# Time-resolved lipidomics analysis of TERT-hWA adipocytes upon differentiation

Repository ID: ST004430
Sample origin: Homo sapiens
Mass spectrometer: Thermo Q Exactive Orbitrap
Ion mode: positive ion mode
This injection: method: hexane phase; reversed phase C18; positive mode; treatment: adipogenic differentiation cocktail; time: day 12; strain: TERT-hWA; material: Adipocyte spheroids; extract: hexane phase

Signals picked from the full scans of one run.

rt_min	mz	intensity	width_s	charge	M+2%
6.80	288.2172	4.1e4	288	-	-
6.80	316.2123	3.7e4	285	-	-
6.80	414.8683	3.2e4	77	-	-
6.80	346.8805	3.1e4	19	-	-
6.84	572.4530	1.0e5	16	-	-
6.84	577.4080	9.3e4	19	-	-
6.84	600.4873	7.9e4	11	-	-
6.84	456.2303	5.5e4	285	-	-
6.84	436.8582	3.2e4	21	-	-
6.89	573.3946	3.1e5	11	1	-
6.89	618.4526	2.7e5	13	1	-
6.89	520.4030	7.2e4	19	-	-
6.89	375.0665	2.9e4	29	-	-
6.89	269.1362	2.7e4	19	-	-
6.93	488.3953	4.0e5	16	1	45
6.93	516.4267	3.4e5	16	1	-
6.93	914.4322	3.2e5	8	1	-
6.93	493.3506	2.4e5	13	1	-
6.93	464.4314	1.1e5	16	-	-
6.93	509.3253	9.6e4	13	-	-
6.93	304.2120	2.8e4	35	-	-
6.97	580.2285	1.1e5	24	1	-
6.97	479.3558	7.2e4	21	-	-
6.97	300.2172	5.5e4	293	-	-
6.97	371.1012	3.2e4	16	-	-
6.97	274.1649	3.0e4	16	-	-
7.02	612.1641	3.8e5	16	1	34
7.02	414.1836	1.5e5	296	-	-
7.02	445.3319	1.4e5	32	1	-
7.02	480.3534	7.3e4	102	-	-
7.02	380.2795	3.6e4	59	-	-
7.02	458.4204	3.0e4	24	-	-
7.02	572.8484	2.9e4	27	-	-
7.06	541.2956	1.1e5	11	-	-
7.06	467.3139	1.0e5	29	1	-
7.06	804.2644	8.0e4	11	-	-
7.06	259.1232	3.2e4	48	-	-
7.06	280.0970	3.2e4	75	-	-
7.11	687.4153	1.8e5	11	-	-
7.11	418.8102	3.1e4	11	-	-
